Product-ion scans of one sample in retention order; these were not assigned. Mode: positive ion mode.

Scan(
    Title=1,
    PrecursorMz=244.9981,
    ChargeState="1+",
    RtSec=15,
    x=np.array([100.074,114.091,128.019,155.082,160.961,164.992,178.972,185.028,190.988,192.987,193.987,198.926,203.972,205.004,214.989,219.985,220.982,221.983,226.988,232.999,234.996,244.998]),
    rel=np.array([39,40,18,42,17,16,15,15,15,37,98,20,113,21,43,16,183,999,29,29,20,101])
)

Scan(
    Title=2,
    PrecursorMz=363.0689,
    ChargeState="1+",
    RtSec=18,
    x=np.array([162.994,189.010,215.025,219.020,229.005,233.036,237.031,241.005,243.021,245.037,255.020,257.036,259.016,261.031,269.036,273.031,275.047,287.047,291.042,303.042,317.058,363.069]),
    rel=np.array([48,97,93,79,96,142,49,126,343,59,106,337,52,889,300,380,165,129,35,64,61,999])
)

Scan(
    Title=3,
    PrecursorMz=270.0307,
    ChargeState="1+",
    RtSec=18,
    x=np.array([126.054,134.998,144.983,162.994,170.999,189.010,190.989,193.097,201.009,211.108,217.005,219.020,229.004,231.970,232.999,237.031,241.954,247.015,249.980,259.965,265.026,270.031]),
    rel=np.array([16,15,37,323,22,469,57,18,25,69,84,346,84,16,88,249,26,999,16,103,797,62])
)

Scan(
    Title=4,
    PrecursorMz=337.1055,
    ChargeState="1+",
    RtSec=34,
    x=np.array([73.094,122.133,192.065,259.107,319.131,322.326,337.104]),
    rel=np.array([64,55,304,66,135,63,999])
)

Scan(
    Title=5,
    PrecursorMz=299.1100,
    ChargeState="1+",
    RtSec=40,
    x=np.array([70.066,73.039,84.081,84.960,192.139,194.081,221.091,221.129,222.076,239.139,241.104,264.088,271.035,281.148,289.046,299.110]),
    rel=np.array([26,25,52,127,28,44,28,28,59,62,28,68,98,43,97,999])
)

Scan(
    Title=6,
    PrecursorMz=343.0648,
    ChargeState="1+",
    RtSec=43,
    x=np.array([100.076,128.078,154.884,181.050,259.044,279.067,343.065]),
    rel=np.array([95,63,65,100,314,275,999])
)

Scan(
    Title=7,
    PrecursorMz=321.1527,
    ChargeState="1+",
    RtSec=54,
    x=np.array([50.051,176.879,285.124,303.141,321.150]),
    rel=np.array([14,20,231,999,663])
)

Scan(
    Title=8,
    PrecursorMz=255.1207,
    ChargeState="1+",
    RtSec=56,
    x=np.array([84.081,91.863,114.091,134.097,192.103,197.128,209.129,218.897,223.097,237.108,255.119]),
    rel=np.array([55,37,58,115,70,49,58,39,49,59,999])
)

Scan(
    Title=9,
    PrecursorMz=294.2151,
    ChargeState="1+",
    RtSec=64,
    x=np.array([100.112,294.215]),
    rel=np.array([43,999])
)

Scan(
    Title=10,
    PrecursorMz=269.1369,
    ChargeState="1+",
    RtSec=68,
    x=np.array([69.090,141.055,156.042,167.070,170.828,177.055,179.153,251.139,269.136]),
    rel=np.array([62,57,107,84,59,100,66,106,999])
)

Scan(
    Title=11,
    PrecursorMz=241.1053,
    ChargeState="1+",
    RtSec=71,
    x=np.array([71.049,84.081,114.091,127.886,146.025,195.149,208.832,223.095,241.104]),
    rel=np.array([62,103,102,59,51,61,58,184,999])
)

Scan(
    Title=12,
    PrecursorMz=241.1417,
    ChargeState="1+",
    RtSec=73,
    x=np.array([99.044,149.009,167.070,195.114,223.095,241.140]),
    rel=np.array([44,40,74,46,183,999])
)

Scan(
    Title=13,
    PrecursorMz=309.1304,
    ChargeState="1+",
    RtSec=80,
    x=np.array([165.872,174.028,178.983,233.013,261.008,309.132]),
    rel=np.array([73,57,56,504,571,999])
)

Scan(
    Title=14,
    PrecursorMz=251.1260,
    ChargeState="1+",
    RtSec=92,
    x=np.array([72.081,87.045,89.060,232.928,251.125]),
    rel=np.array([47,99,60,69,999])
)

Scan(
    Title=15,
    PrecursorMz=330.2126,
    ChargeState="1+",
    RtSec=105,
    x=np.array([82.118,87.044,175.096,195.098,200.165,232.090,301.329]),
    rel=np.array([67,999,215,84,138,64,68])
)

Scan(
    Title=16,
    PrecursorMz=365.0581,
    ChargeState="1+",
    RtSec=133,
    x=np.array([56.965,69.070,100.991,110.976,128.986,144.981,146.997,162.992,166.969,190.986,201.080,203.096,210.959,219.090,221.106,228.970,254.948,272.959,283.086,301.096,319.108,347.169]),
    rel=np.array([209,186,217,91,194,210,316,298,152,87,299,463,93,318,280,179,106,221,190,999,140,500])
)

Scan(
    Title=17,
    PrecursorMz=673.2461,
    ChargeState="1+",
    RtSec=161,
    x=np.array([57.894,203.053,313.114,493.186,673.247]),
    rel=np.array([50,999,60,128,178])
)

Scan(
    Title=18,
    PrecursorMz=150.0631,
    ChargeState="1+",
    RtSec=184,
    x=np.array([95.049,96.052,105.033,106.037,150.063]),
    rel=np.array([8,16,205,696,999])
)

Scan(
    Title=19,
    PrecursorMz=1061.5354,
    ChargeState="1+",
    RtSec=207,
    x=np.array([126.091,180.102,271.144,285.160,301.155,325.155,343.166,344.173,345.176,468.250,469.257,470.260,593.334,594.339]),
    rel=np.array([10,14,24,19,10,13,447,999,25,152,84,10,460,16])
)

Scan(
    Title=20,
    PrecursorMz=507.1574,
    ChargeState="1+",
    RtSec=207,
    x=np.array([69.070,128.986,146.996,172.976,190.986,199.065,201.080,203.096,210.959,217.075,221.106,228.969,235.086,254.948,283.086,301.096,315.075,321.068,339.078,383.067,425.185,507.157]),
    rel=np.array([375,175,168,162,126,215,114,253,474,292,189,999,102,131,154,872,160,141,396,173,400,890])
)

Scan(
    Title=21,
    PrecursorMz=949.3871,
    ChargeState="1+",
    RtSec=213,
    x=np.array([62.982,66.961,72.059,112.957,127.112,198.965,242.955,248.152,325.069,369.060,371.076,495.164,496.165,497.179,498.184,588.699]),
    rel=np.array([23,12,12,14,17,207,62,14,181,96,62,133,38,999,23,13])
)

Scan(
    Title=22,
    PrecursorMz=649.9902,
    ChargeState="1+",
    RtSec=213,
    x=np.array([52.918,58.066,64.040,72.081,82.937,147.044,167.863,189.092,234.950,247.823,263.070,265.050,310.765,336.123,372.822,391.954,457.512,560.907,603.705]),
    rel=np.array([14,82,13,999,13,122,16,47,14,15,17,230,19,69,212,130,15,49,15])
)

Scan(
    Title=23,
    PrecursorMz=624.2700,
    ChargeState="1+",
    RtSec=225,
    x=np.array([292.096,306.075,307.084,320.092,321.101,322.108,323.111,334.107,335.115,336.124,485.170,499.186,500.194,532.184,624.271]),
    rel=np.array([10,12,44,17,55,999,19,184,61,29,27,76,316,13,375])
)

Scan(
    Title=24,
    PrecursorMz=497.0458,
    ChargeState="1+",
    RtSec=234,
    x=np.array([147.044,187.075,189.091,238.063,246.925,262.063,263.071,264.078,265.050,266.058,275.071,279.066,290.951,291.064,292.073,309.076,310.084,323.091,392.962,436.990,437.178,479.035]),
    rel=np.array([41,28,17,21,742,32,26,157,45,319,41,17,999,41,36,70,238,17,43,16,17,155])
)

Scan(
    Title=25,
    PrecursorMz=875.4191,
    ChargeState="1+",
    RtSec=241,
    x=np.array([62.982,177.049,198.965,242.955,313.033,355.080,357.022,416.816,435.963,440.222,469.148,470.149]),
    rel=np.array([13,21,101,24,139,13,105,11,11,12,999,16])
)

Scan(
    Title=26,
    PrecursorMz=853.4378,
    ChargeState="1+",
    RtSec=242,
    x=np.array([88.971,137.057,155.068,202.963,220.974,237.074,315.089,335.042,429.262,447.165,500.262]),
    rel=np.array([23,999,109,105,45,113,39,116,48,255,26])
)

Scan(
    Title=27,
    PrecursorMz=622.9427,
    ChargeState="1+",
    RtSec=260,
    x=np.array([57.034,67.055,107.049,131.049,143.086,151.113,155.070,171.081,189.091,217.923,247.076,249.055,260.905,301.154,334.109,336.124,343.168,372.822,373.981,375.958,416.849,465.219]),
    rel=np.array([17,12,44,109,25,14,13,76,23,44,69,18,13,12,15,65,15,999,13,16,325,12])
)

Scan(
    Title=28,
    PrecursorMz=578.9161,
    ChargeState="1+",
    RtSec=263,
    x=np.array([55.055,147.044,161.096,187.075,189.091,217.923,237.055,245.917,265.050,266.052,307.097,372.822,390.947,391.954,560.907]),
    rel=np.array([18,557,24,21,129,21,87,10,999,26,14,774,37,290,49])
)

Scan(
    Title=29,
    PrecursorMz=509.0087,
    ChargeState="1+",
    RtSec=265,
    x=np.array([55.055,59.050,67.055,69.070,72.081,81.070,83.086,85.029,93.070,95.086,107.086,109.101,119.086,133.101,151.076,165.092,187.075,246.925,247.928,304.931,336.123,438.025]),
    rel=np.array([19,18,31,27,133,46,29,21,18,49,41,45,18,33,22,35,19,358,27,999,21,46])
)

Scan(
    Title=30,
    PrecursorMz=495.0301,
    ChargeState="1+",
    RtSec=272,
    x=np.array([131.049,171.081,173.096,199.076,221.060,234.068,235.076,246.068,246.925,249.055,261.056,262.063,263.070,264.078,275.070,304.931,307.060,308.068,321.076,388.967,434.972,477.020]),
    rel=np.array([84,29,22,12,64,131,33,11,210,96,14,185,48,16,15,999,47,163,19,35,14,164])
)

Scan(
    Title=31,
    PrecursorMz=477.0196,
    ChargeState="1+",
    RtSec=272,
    x=np.array([165.091,171.081,221.060,234.068,235.076,246.925,249.055,249.111,261.054,262.063,263.070,264.079,304.931,307.060,308.068,317.172,318.983,321.073,336.124,388.968,434.974,477.020]),
    rel=np.array([92,140,348,586,128,315,399,93,88,853,197,60,999,222,686,94,64,91,170,153,68,512])
)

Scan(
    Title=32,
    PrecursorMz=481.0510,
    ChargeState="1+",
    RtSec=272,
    x=np.array([131.049,171.081,199.076,220.088,222.068,246.068,246.925,247.075,248.083,249.055,250.063,259.075,263.070,275.071,276.078,290.952,293.081,294.089,307.096,376.968,420.995,463.040]),
    rel=np.array([28,57,22,13,33,25,740,22,109,30,401,25,17,29,31,999,63,151,26,46,20,235])
)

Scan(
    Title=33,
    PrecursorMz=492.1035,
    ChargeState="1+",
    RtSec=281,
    x=np.array([58.066,72.081,81.070,95.086,105.034,107.086,109.101,121.101,125.096,147.117,149.023,159.044,163.076,164.084,165.091,201.091,205.123,246.925,421.030,456.322,474.336,492.104]),
    rel=np.array([73,999,15,15,15,16,12,10,10,10,16,34,45,16,62,137,13,547,663,19,30,116])
)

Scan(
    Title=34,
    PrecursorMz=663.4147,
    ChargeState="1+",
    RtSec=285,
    x=np.array([213.080,217.073,229.075,231.091,237.081,243.090,247.086,251.094,255.090,261.101,267.091,269.106,273.101,285.101,287.116,303.111,333.174,351.184,369.195,387.204,392.209,663.423]),
    rel=np.array([82,20,257,56,22,38,104,67,179,27,169,384,95,265,89,20,154,690,999,35,56,73])
)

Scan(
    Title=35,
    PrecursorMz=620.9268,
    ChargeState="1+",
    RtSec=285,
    x=np.array([55.055,131.049,171.081,173.096,233.060,234.068,235.075,248.047,261.055,262.062,307.060,346.957,359.965,372.822,374.951,387.960,388.967,389.976,430.827,432.957,433.965,602.916]),
    rel=np.array([56,999,121,174,368,91,64,83,97,111,300,99,181,777,82,95,253,56,706,42,141,51])
)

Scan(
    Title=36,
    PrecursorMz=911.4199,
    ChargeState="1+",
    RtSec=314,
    x=np.array([62.982,114.125,196.226,198.965,242.955,311.090,355.080,454.269,467.205,468.210,595.864]),
    rel=np.array([37,12,11,238,99,149,219,16,999,24,15])
)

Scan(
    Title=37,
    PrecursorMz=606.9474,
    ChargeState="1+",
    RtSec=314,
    x=np.array([57.070,67.055,81.034,91.901,95.049,95.085,97.101,99.044,111.044,125.060,147.044,155.070,173.081,175.039,193.122,217.086,217.923,266.057,372.822,416.848,562.922,606.948]),
    rel=np.array([32,18,14,14,19,14,20,18,19,15,16,37,19,184,27,239,29,14,999,19,65,34])
)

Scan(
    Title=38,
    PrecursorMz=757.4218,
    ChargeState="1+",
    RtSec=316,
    x=np.array([56.965,100.991,119.002,144.981,162.992,190.986,192.948,210.959,228.970,254.948,257.106,259.121,272.959,275.117,293.128,303.111,305.074,323.084,367.073,385.084,479.198,497.210]),
    rel=np.array([49,111,61,209,207,50,174,165,61,130,120,69,248,999,291,85,149,193,103,240,192,355])
)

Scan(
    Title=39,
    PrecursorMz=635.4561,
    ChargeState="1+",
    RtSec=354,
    x=np.array([87.043,89.058,89.064,133.084,337.205,338.209,355.216,356.219,373.227,378.232,635.459]),
    rel=np.array([13,106,16,55,471,11,999,26,150,48,130])
)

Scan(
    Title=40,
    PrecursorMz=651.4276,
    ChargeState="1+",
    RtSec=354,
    x=np.array([89.060,333.150,349.147,351.162,352.179,353.177,369.173,371.188,372.191,389.200,394.205,651.424]),
    rel=np.array([23,12,17,122,11,331,62,999,21,11,62,50])
)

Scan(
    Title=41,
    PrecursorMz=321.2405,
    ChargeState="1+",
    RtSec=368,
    x=np.array([67.055,69.070,81.070,93.070,95.086,105.070,107.086,109.101,135.117,137.132,275.095,278.082,292.097,293.102,299.062,303.251,304.097,306.077,307.084,318.077,319.079,321.236]),
    rel=np.array([12,10,17,10,31,10,11,16,11,10,14,15,366,18,17,22,66,29,64,15,22,999])
)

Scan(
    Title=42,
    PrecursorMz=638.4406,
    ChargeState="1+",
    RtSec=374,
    x=np.array([52.032,112.037,182.042,215.128,239.793,416.255,507.382,638.440]),
    rel=np.array([41,219,999,89,50,42,85,724])
)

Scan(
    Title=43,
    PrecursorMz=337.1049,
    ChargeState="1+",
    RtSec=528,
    x=np.array([72.928,77.020,123.130,293.101,307.078,321.095,322.104,337.105]),
    rel=np.array([23,22,28,93,36,144,205,999])
)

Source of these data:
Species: Homo sapiens
Mass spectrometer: Q Exactive
Preparation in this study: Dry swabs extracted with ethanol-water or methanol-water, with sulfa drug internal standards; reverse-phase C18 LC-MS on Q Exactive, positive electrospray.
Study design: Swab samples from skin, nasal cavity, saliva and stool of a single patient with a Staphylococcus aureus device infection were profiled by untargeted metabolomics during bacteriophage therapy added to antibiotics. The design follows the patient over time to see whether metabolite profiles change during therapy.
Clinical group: Staphylococcus aureus device infection
Treatment: bacteriophage therapy with antibiotics
Time: day 3
Method: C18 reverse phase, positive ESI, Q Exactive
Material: feces swab
Extract: ethanol-water (9:1)
Study: Bacteriophage
